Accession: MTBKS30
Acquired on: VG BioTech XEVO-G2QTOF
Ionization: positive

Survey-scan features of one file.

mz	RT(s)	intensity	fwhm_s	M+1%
451.239	263	2.0e2	3	-
381.142	263	1.4e2	4	-
608.284	264	4.4e2	6	-
627.308	264	4.3e2	2	-
595.160	264	5.4e2	5	-
257.190	264	4.3e2	5	-
143.038	264	1.8e2	6	-
141.090	265	2.9e2	9	-
345.240	265	1.8e2	7	-
483.238	265	4.5e2	3	-
449.100	265	3.9e2	1	-
567.233	265	3.7e2	2	-
213.187	265	2.4e2	8	-
327.230	265	1.9e2	5	-
127.039	265	1.8e2	3	-
187.062	265	1.3e2	5	-
239.175	265	4.0e2	2	-
199.058	265	2.3e2	1	-
535.230	265	1.8e2	1	-
437.254	265	1.7e2	3	-
207.136	265	1.6e2	2	-
257.187	265	4.6e2	4	-
267.172	265	3.1e2	3	-
239.180	265	2.7e2	6	-
186.954	265	2.6e2	2	-
738.348	265	1.7e2	3	-
473.271	265	1.5e2	3	-
171.990	265	1.4e2	5	-
197.117	265	2.1e2	2	-
423.288	265	1.3e2	2	-
375.239	266	3.5e2	4	-
441.296	266	3.2e2	3	-
409.153	266	2.2e2	2	-
553.252	266	2.1e2	1	-
285.179	266	1.7e2	3	-
435.671	266	1.4e2	3	-
123.081	266	1.3e2	3	-
169.974	266	3.5e2	3	-
435.656	266	2.3e2	3	-
565.202	266	1.7e2	2	-
182.985	266	1.5e2	2	-
111.981	266	1.5e2	3	-
111.019	266	4.9e2	17	-
190.955	266	1.7e2	10	-
476.249	266	1.5e2	3	-
112.017	267	3.5e2	3	-
416.259	267	3.2e2	2	-
624.275	267	2.0e2	2	-
147.930	267	1.8e2	5	-
606.273	267	5.0e2	3	-
611.156	267	2.4e2	2	-
171.993	267	1.9e2	7	-
163.145	267	1.7e2	3	-
251.128	267	4.6e2	3	-
130.965	267	3.5e2	11	-
426.150	267	3.1e2	3	-
855.342	267	1.5e2	4	-
469.239	267	1.5e2	3	-
149.928	267	1.4e2	2	-
551.226	267	1.4e2	2	-
308.093	267	1.4e2	1	-
523.263	267	1.3e2	4	-
372.204	267	1.3e2	4	-
851.279	268	1.9e2	4	-
171.990	268	1.7e2	1	-
531.200	268	1.6e2	7	-
453.252	268	2.0e2	2	-
427.317	268	1.5e2	4	-
149.043	268	3.4e2	1	-
426.653	268	2.8e2	3	-
567.216	268	2.6e2	4	-
211.131	268	1.7e2	3	-
427.167	268	1.3e2	4	-
130.004	269	2.0e2	2	-
522.749	269	1.4e2	3	-
121.101	269	1.4e2	10	-
409.145	269	1.4e2	2	-
457.297	269	1.3e2	4	-
128.950	269	2.9e2	6	-
611.164	269	2.7e2	2	-
429.179	269	2.5e2	3	-
416.263	269	4.4e2	2	-
485.251	269	2.2e2	6	-
593.277	269	1.7e2	6	-
137.095	270	5.4e2	4	-
737.326	270	2.3e2	5	-
429.195	270	1.8e2	4	-
235.166	270	1.7e2	4	-
188.959	270	1.7e2	1	-
130.008	270	3.1e2	15	-
787.189	270	2.3e2	4	-
531.210	270	1.5e2	5	-
787.208	270	5.2e2	5	-
610.308	270	4.1e2	5	-
110.020	270	2.9e2	9	-
451.243	270	2.5e2	9	-
149.130	270	2.2e2	5	-
207.138	270	1.8e2	5	-
558.290	270	1.7e2	5	-
469.151	272	3.7e2	4	-
215.106	272	2.5e2	5	-
163.038	272	2.5e2	5	-
435.254	272	1.3e2	4	-
119.084	273	5.4e2	5	-
567.231	273	4.8e2	7	-
365.142	273	4.7e2	6	-
109.100	273	3.7e2	6	-
303.050	273	2.1e2	11	-
413.176	273	2.0e2	6	-
165.127	273	1.9e2	5	-
207.065	273	1.8e2	6	-
533.209	273	1.6e2	6	-
810.367	273	1.5e2	9	-
142.122	273	1.5e2	4	-
308.090	273	1.4e2	7	-
739.340	273	5.0e2	5	56
147.117	273	2.3e2	5	-
191.107	273	1.8e2	3	-
411.169	273	1.5e2	6	-
569.236	274	3.9e2	6	-
713.289	274	2.8e2	5	-
339.102	274	1.9e2	9	-
371.110	274	1.5e2	10	-
341.134	274	1.5e2	9	-
413.186	274	1.4e2	9	-
810.341	275	4.5e2	6	42
186.957	275	2.2e2	21	-
153.125	275	1.9e2	5	-
185.081	275	1.8e2	6	-
171.147	275	1.4e2	11	-
195.066	275	1.3e2	4	-
565.211	276	4.3e2	9	-
565.220	276	4.1e2	4	-
433.243	276	2.4e2	4	-
438.193	276	2.4e2	7	-
125.062	276	2.0e2	5	-
283.168	277	4.1e2	5	-
754.335	277	1.9e2	7	-
265.159	278	2.2e2	6	-
272.641	278	2.1e2	5	-
251.132	278	1.4e2	3	-
197.118	278	1.4e2	12	-
451.253	278	2.6e2	9	-
595.170	278	1.9e2	7	-
413.173	278	1.9e2	7	-
236.143	278	1.5e2	5	-
188.956	278	1.3e2	11	-
425.307	280	4.1e2	4	-
311.237	280	4.0e2	5	-
794.353	280	3.4e2	4	-
171.099	280	2.6e2	7	-
568.232	280	2.3e2	8	-
443.319	280	1.8e2	7	-
442.302	281	2.3e2	3	-
441.288	281	2.2e2	7	-
398.180	281	1.3e2	4	-
327.232	281	4.9e2	3	-
405.279	281	2.9e2	4	-
345.241	281	2.5e2	4	-
851.306	281	1.6e2	4	-
740.353	281	1.3e2	3	-
139.079	281	1.3e2	6	-
408.261	282	4.3e2	5	-
143.071	282	2.8e2	5	-
603.355	282	1.6e2	6	-
325.113	282	1.4e2	16	-
435.254	283	5.3e2	8	-
143.068	283	5.0e2	6	-
351.158	283	4.8e2	5	-
409.168	283	3.9e2	6	-
469.258	283	3.1e2	9	-
169.973	283	2.5e2	6	-
139.073	283	1.5e2	5	-
165.121	283	1.4e2	7	-
755.333	284	4.1e2	3	-
147.118	284	2.3e2	4	-
123.114	284	1.8e2	3	-
502.278	285	4.0e2	8	-
177.052	285	5.1e2	7	-
422.194	285	3.4e2	7	30
723.339	285	2.4e2	8	-
422.183	285	1.7e2	9	-
487.273	286	5.5e2	7	-
489.279	286	5.4e2	7	-
435.249	286	5.2e2	9	-
205.070	286	3.7e2	6	-
723.361	286	2.8e2	6	-
311.242	286	2.6e2	5	-
267.170	286	2.2e2	7	-
265.159	286	2.1e2	7	-
601.225	286	2.0e2	7	-
147.932	286	1.3e2	6	-
329.246	288	3.9e2	7	-
151.076	288	3.7e2	6	-
425.264	288	3.2e2	9	-
123.079	288	2.7e2	10	-
585.235	288	2.6e2	10	-
125.060	288	2.1e2	7	-
531.208	288	1.5e2	6	-
488.283	288	1.4e2	6	-
721.334	289	5.4e2	6	-
187.095	289	4.6e2	6	-
453.249	289	2.6e2	6	-
607.291	289	2.6e2	8	-
169.977	289	2.3e2	17	-
404.188	289	1.9e2	3	-
439.265	289	1.5e2	11	-
424.285	289	1.5e2	9	-
299.166	289	3.5e2	3	-
125.096	289	2.4e2	3	-
794.360	289	1.7e2	7	-
143.040	289	1.4e2	6	-
143.107	289	1.3e2	2	-
570.242	290	3.5e2	6	-
571.238	290	2.3e2	8	-
130.963	290	2.1e2	8	-
455.263	290	1.8e2	5	-
141.090	290	1.8e2	12	-
550.220	290	1.5e2	12	-
595.166	290	1.4e2	11	-
607.265	290	4.3e2	7	-
339.110	290	3.3e2	4	-
173.131	290	2.2e2	3	-
192.142	290	1.6e2	8	-
421.184	291	4.1e2	4	-
439.275	291	2.5e2	17	-
309.223	291	2.5e2	9	-
233.117	291	2.3e2	4	-
457.291	291	2.2e2	8	-
184.984	291	1.8e2	10	-
133.099	292	3.8e2	7	-
537.243	292	3.8e2	7	-
251.179	292	2.9e2	6	-
621.378	292	2.8e2	5	-
604.347	292	2.3e2	6	-
231.049	293	2.1e2	6	-
487.259	294	2.3e2	5	-
590.275	294	2.0e2	6	-
127.034	294	1.6e2	7	-
424.291	296	4.2e2	9	-
585.228	296	4.0e2	5	-
469.256	296	3.7e2	6	-
583.218	296	3.6e2	12	-
547.215	296	2.5e2	10	-
455.278	296	2.4e2	6	-
283.165	296	2.0e2	15	-
406.288	296	1.9e2	9	-
423.239	296	1.6e2	12	-
1031.501	297	1.9e2	3	-
283.172	297	1.5e2	7	-
267.179	297	3.7e2	6	-
409.144	297	1.7e2	7	-
271.203	298	2.4e2	7	-
367.132	298	2.1e2	9	-
378.661	298	1.6e2	5	-
536.244	299	5.8e2	6	-
127.039	299	5.0e2	7	-
267.172	299	4.9e2	4	-
792.332	299	4.6e2	3	-
239.179	299	3.3e2	8	-
167.068	299	3.0e2	6	-
460.321	299	2.5e2	13	-
839.328	299	2.2e2	7	-
568.221	299	2.0e2	10	-
413.178	299	1.8e2	8	-
122.026	299	1.3e2	6	-
269.187	301	3.7e2	9	-
735.309	301	3.3e2	7	-
207.064	301	2.9e2	6	-
281.225	301	2.6e2	7	-
839.350	301	2.4e2	7	-
170.090	301	2.3e2	8	-
756.313	301	1.4e2	5	-
439.285	302	4.7e2	7	-
552.214	302	1.7e2	8	-
722.341	302	1.4e2	7	-
453.268	304	5.2e2	10	-
407.258	304	4.2e2	10	33
469.259	304	3.6e2	6	-
453.250	304	3.4e2	10	-
424.283	304	2.1e2	13	-
515.212	304	2.0e2	8	-
471.276	304	1.8e2	8	-
169.974	304	1.7e2	9	-
186.954	304	1.6e2	17	-
177.055	305	5.2e2	13	-
125.095	305	3.2e2	14	-
590.266	305	3.1e2	6	-
594.305	305	2.7e2	2	-
601.226	305	1.7e2	5	-
725.358	305	1.5e2	6	-
169.120	305	1.4e2	6	-
143.038	306	1.5e2	4	-
592.307	307	2.8e2	2	-
531.209	307	2.7e2	14	44
740.357	307	2.7e2	6	-
451.245	307	2.5e2	3	-
191.144	307	2.2e2	4	-
574.277	307	4.4e2	2	32
191.141	307	1.7e2	9	-
721.343	307	1.7e2	5	-
575.295	307	1.7e2	2	-
163.038	307	1.4e2	12	-
182.985	307	1.4e2	3	-
553.258	307	1.4e2	3	-
158.002	308	5.3e2	13	-
405.275	308	3.3e2	4	-
130.966	308	2.8e2	4	-
781.371	308	1.4e2	3	-
130.005	308	2.9e2	3	-
128.949	308	1.9e2	12	-
576.291	308	1.8e2	2	-
565.205	308	1.7e2	1	-
273.221	308	1.7e2	3	-
738.359	308	1.6e2	2	-
186.959	308	1.6e2	3	-
698.417	309	2.4e2	3	38
821.338	309	1.4e2	2	-
381.141	309	1.3e2	1	-
698.400	309	2.8e2	2	-
677.284	309	2.7e2	3	-
765.368	309	2.6e2	5	-
525.361	309	2.5e2	2	-
443.299	309	2.5e2	2	-
366.145	309	2.4e2	3	-
195.138	309	1.3e2	4	-
149.930	309	1.3e2	4	-
442.309	309	3.4e2	2	-
427.321	309	2.7e2	2	-
102.012	309	2.3e2	2	-
719.346	309	2.3e2	2	67
485.249	309	1.9e2	3	-
111.020	310	5.7e2	24	-
453.264	310	4.2e2	3	-
443.279	310	4.1e2	3	27
471.274	310	3.3e2	2	-
112.017	310	2.7e2	3	-
339.102	310	2.7e2	6	-
458.293	310	2.3e2	3	-
187.097	310	1.9e2	2	-
425.275	310	1.8e2	3	-
151.073	310	1.4e2	2	-
267.174	310	5.4e2	5	17
453.270	310	3.4e2	4	-
551.253	310	2.4e2	3	-
467.234	310	2.2e2	2	-
153.126	310	2.0e2	10	-
517.310	310	1.7e2	2	-
225.153	310	1.6e2	2	-
766.345	310	1.3e2	2	-
576.300	310	3.5e2	2	-
110.021	310	3.0e2	3	-
537.236	310	2.0e2	3	-
130.008	310	2.0e2	22	-
423.250	310	1.3e2	2	-
439.275	310	4.6e2	5	-
591.278	310	3.3e2	1	-
314.140	310	2.6e2	2	-
626.300	310	2.0e2	2	-
501.321	310	2.0e2	3	-
128.951	310	2.0e2	6	-
177.053	311	5.0e2	6	-
753.333	311	1.6e2	7	-
568.227	311	2.6e2	5	-
102.012	311	1.9e2	7	-
455.281	311	1.7e2	13	-
550.223	314	3.1e2	11	-
469.261	315	5.3e2	12	-
284.172	315	3.1e2	8	-
606.278	315	1.9e2	13	-
554.250	315	1.6e2	14	-
186.952	315	1.4e2	11	-
235.133	317	1.8e2	8	-
153.089	317	1.4e2	14	-
487.274	318	3.0e2	6	-
531.208	318	2.6e2	12	-
265.163	318	2.4e2	13	-
467.242	319	2.7e2	6	-
569.247	321	5.2e2	13	-
547.213	321	4.3e2	8	-
533.213	321	3.4e2	7	-
421.271	322	3.7e2	9	-
553.241	322	2.2e2	15	-
721.327	322	2.1e2	10	-
1187.484	323	2.9e2	15	-
142.123	323	1.6e2	8	-
552.238	326	4.7e2	11	-
425.297	326	4.5e2	11	-
619.261	326	2.3e2	8	-
502.330	326	1.7e2	7	-
293.191	326	1.7e2	11	-
417.242	328	3.7e2	9	-
1187.436	328	3.4e2	11	-
568.215	328	2.7e2	17	-
187.059	328	2.0e2	9	-
145.049	328	1.9e2	8	-
443.319	330	4.6e2	13	-
125.060	330	4.4e2	9	-
439.285	330	3.3e2	11	-
1005.543	330	2.9e2	6	-
